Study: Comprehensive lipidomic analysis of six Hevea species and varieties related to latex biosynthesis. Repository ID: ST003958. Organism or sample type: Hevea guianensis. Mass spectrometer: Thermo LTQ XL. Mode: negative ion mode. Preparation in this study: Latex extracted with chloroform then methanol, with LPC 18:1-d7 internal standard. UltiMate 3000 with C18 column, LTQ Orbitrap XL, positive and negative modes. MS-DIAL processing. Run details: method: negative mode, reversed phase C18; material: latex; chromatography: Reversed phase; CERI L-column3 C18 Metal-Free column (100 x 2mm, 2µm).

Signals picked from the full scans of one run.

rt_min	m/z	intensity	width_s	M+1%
13.01	1262.7	2.5e3	29	-
13.13	593.2	7.6e3	20	-
13.14	477.2	3.8e3	87	-
13.14	214.9	1.5e3	12	-
13.19	637.1	5.2e3	38	-
13.19	225.3	1.4e3	12	-
13.22	685.2	4.9e3	86	-
13.22	485.3	4.8e3	19	-
13.25	669.5	7.7e3	17	47
13.30	250.2	3.0e3	41	-
13.34	425.1	4.5e3	50	-
13.39	1146.0	2.8e3	54	-
13.39	880.4	2.0e3	7	-
13.45	714.2	1.3e4	327	-
13.48	210.9	2.3e3	14	-
13.52	249.1	1.6e4	36	18
13.52	233.2	7.4e3	80	-
13.52	485.3	3.5e3	28	-
13.52	729.2	3.2e3	13	-
13.55	461.4	3.9e3	31	-
13.61	503.1	2.2e3	11	-
13.67	713.2	2.6e4	350	-
13.68	250.2	2.2e3	15	-
13.74	637.1	4.5e3	60	-
13.84	653.5	3.9e3	12	-
13.91	715.2	4.2e3	133	-
13.93	805.2	2.5e3	28	-
13.95	249.1	1.4e4	42	-
13.95	485.3	2.9e3	4	-
13.99	233.2	6.4e3	31	-
13.99	443.2	5.4e3	17	-
13.99	517.1	3.8e3	89	-
14.09	1262.7	2.4e3	48	-
14.13	660.4	3.7e3	18	-
14.16	686.2	2.2e3	20	-
14.19	638.2	2.7e3	20	-
14.24	593.2	9.6e3	118	-
14.28	783.5	4.4e3	8	-
14.38	249.1	1.5e4	25	-
14.38	233.2	6.9e3	87	-
14.38	729.2	2.2e3	26	-
14.43	679.5	1.1e4	15	33
14.43	652.4	9.1e3	16	-
14.43	697.5	4.1e3	11	-
14.43	545.2	3.4e3	15	-
14.50	662.5	3.6e4	15	38
14.53	502.1	6.5e3	83	-
14.59	1129.3	7.8e3	415	-
14.73	735.2	2.5e3	19	-
14.85	621.4	2.0e4	13	-
14.85	961.6	1.9e4	15	80
14.85	915.6	1.4e4	15	70
14.85	978.6	1.0e4	15	60
14.85	951.6	9.8e3	11	-
14.85	642.1	3.4e3	52	-
14.92	611.4	1.1e4	17	37
15.10	789.2	6.6e3	75	-
15.15	250.2	3.0e3	35	-
15.28	638.2	2.8e3	10	-
15.30	1146.0	2.7e3	76	-
15.34	1122.3	3.2e3	121	-
15.51	250.2	3.9e3	20	-
15.57	642.1	2.7e3	26	-
15.58	250.2	2.8e3	27	-
15.59	517.1	3.2e3	33	-
15.73	805.2	3.8e3	55	-
15.75	881.2	2.8e3	14	-
15.79	233.2	6.7e3	216	-
15.83	517.1	3.7e3	18	-
15.83	1122.3	2.1e3	12	-
15.92	501.1	1.2e4	182	-
15.92	594.2	3.5e3	11	-
15.97	806.2	2.6e3	29	-
16.03	1106.1	3.3e3	260	-
16.08	742.5	3.7e3	11	-
16.13	880.4	2.1e3	19	-
16.20	594.2	4.4e3	31	-
16.20	250.1	3.2e3	31	-
16.39	748.5	3.5e3	10	-
16.39	715.2	3.1e3	89	-
16.39	759.5	2.7e3	10	-
16.40	712.5	3.7e3	13	-
16.41	791.5	1.2e4	19	48
16.41	729.2	3.0e3	23	-
16.45	1135.7	5.6e3	13	-
16.45	758.5	5.2e3	19	-
16.45	642.1	3.9e3	44	-
16.50	685.2	3.5e3	163	-
16.60	1119.7	8.5e3	10	78
16.72	833.5	7.4e3	10	-
16.72	250.1	2.1e3	7	-
16.74	517.1	3.8e3	146	-
16.78	593.2	1.0e4	165	-
16.84	543.1	4.4e3	42	-
16.89	641.1	9.0e3	95	-
16.89	695.5	8.7e3	23	35
16.89	1189.8	4.9e3	22	54
16.96	383.4	1.4e4	16	-
17.06	543.5	1.9e3	15	-
17.11	1173.8	2.5e3	12	-
17.14	585.3	1.7e4	18	49
17.14	250.1	3.5e3	58	-
17.21	767.5	4.6e3	21	-
17.26	685.2	3.4e3	51	-
17.31	793.5	8.3e3	24	47
17.38	1254.8	1.8e4	16	80
17.38	1227.7	1.3e4	20	91
17.38	915.6	1.2e4	13	71
17.38	1191.8	1.1e4	13	57
17.38	961.6	1.1e4	15	67
17.38	969.6	7.0e3	13	-
17.38	1237.8	4.2e3	22	-
17.47	501.1	1.2e4	127	-
17.47	425.1	4.6e3	82	-
17.47	806.2	2.6e3	31	-
17.51	249.1	1.6e4	210	-
17.63	671.5	4.5e3	35	-
17.82	786.6	1.7e4	20	46
17.82	776.5	1.1e4	16	-
17.82	740.6	1.0e4	20	-
17.82	803.6	1.0e4	16	-
17.82	698.5	5.0e3	26	-
18.02	641.1	8.0e3	164	-
18.05	485.3	4.4e3	85	-
18.09	250.1	2.6e3	31	-
18.19	1146.0	2.7e3	136	-
18.19	791.2	2.4e3	30	-
18.23	543.1	5.3e3	72	-
18.26	697.5	6.5e3	9	-
18.29	249.1	1.5e4	73	-
18.38	697.5	3.9e3	38	-
18.45	1190.6	2.0e3	26	-
18.52	1173.8	1.5e4	15	73
18.52	795.6	1.1e4	18	34
18.58	790.2	7.4e3	95	-
18.64	673.5	2.5e3	36	-
18.70	233.8	1.3e3	29	-
18.77	1175.8	1.2e5	16	80
18.77	1221.8	9.1e4	16	85
18.77	1238.8	4.5e4	16	74
18.77	1211.8	3.6e4	16	84
18.98	699.5	1.4e4	29	46
18.98	642.1	3.9e3	147	-
18.98	767.5	3.1e3	20	-
19.14	814.6	3.7e3	13	-
19.24	789.2	1.6e4	162	-
19.31	219.9	1.6e3	16	-
19.34	991.7	3.4e3	20	-
19.34	503.1	2.5e3	54	-
19.41	685.2	2.8e3	89	-
19.51	882.2	2.8e3	191	-
19.51	1146.0	2.3e3	16	-
19.54	715.2	3.1e3	156	-
19.58	667.5	4.4e3	12	-
19.58	1106.1	3.1e3	309	-
19.61	502.1	5.0e3	292	-
19.65	517.1	3.7e3	61	-
19.69	791.2	3.8e3	45	-
19.72	233.2	6.2e3	43	-
19.72	485.3	5.7e3	37	-
19.95	860.6	1.2e4	16	54
19.95	701.5	7.0e3	36	-
19.95	850.6	6.6e3	16	-
19.95	877.6	5.8e3	12	-
19.95	814.6	5.0e3	12	-
20.00	735.2	1.9e3	25	-
20.32	543.1	5.6e3	91	-
20.32	1122.3	3.1e3	491	-
20.32	250.2	2.9e3	14	-
20.40	685.2	3.5e3	111	-
20.42	842.6	3.4e3	8	-
20.45	233.2	5.7e3	12	-
20.48	1129.3	7.2e3	115	-
20.48	517.1	3.4e3	54	-
20.55	874.7	5.2e3	20	-
20.62	250.2	3.2e3	17	-
20.62	864.6	3.2e3	13	-
20.72	641.1	6.5e3	21	-
20.72	503.1	1.9e3	22	-
20.76	593.2	1.2e4	224	-
20.77	233.2	7.4e3	40	-
20.90	715.2	2.6e3	61	-
21.02	882.2	4.0e3	68	-
21.02	250.1	3.2e3	63	-
21.16	888.7	3.2e4	16	46
21.16	878.6	1.9e4	16	52
21.16	905.7	1.7e4	16	49
21.40	713.2	2.2e4	263	-
21.40	641.1	8.5e3	143	-
21.45	737.6	4.2e3	31	-
21.50	250.2	3.6e3	29	-
21.55	870.7	9.1e3	15	33
21.62	654.6	3.4e3	13	-
21.62	717.6	2.8e3	11	-
21.67	425.1	4.9e3	88	-
21.70	919.7	4.1e3	9	65
21.70	1001.3	3.4e3	17	-
21.70	1262.7	2.5e3	40	-
21.73	902.7	9.8e3	12	40
21.73	1099.8	3.0e3	9	-
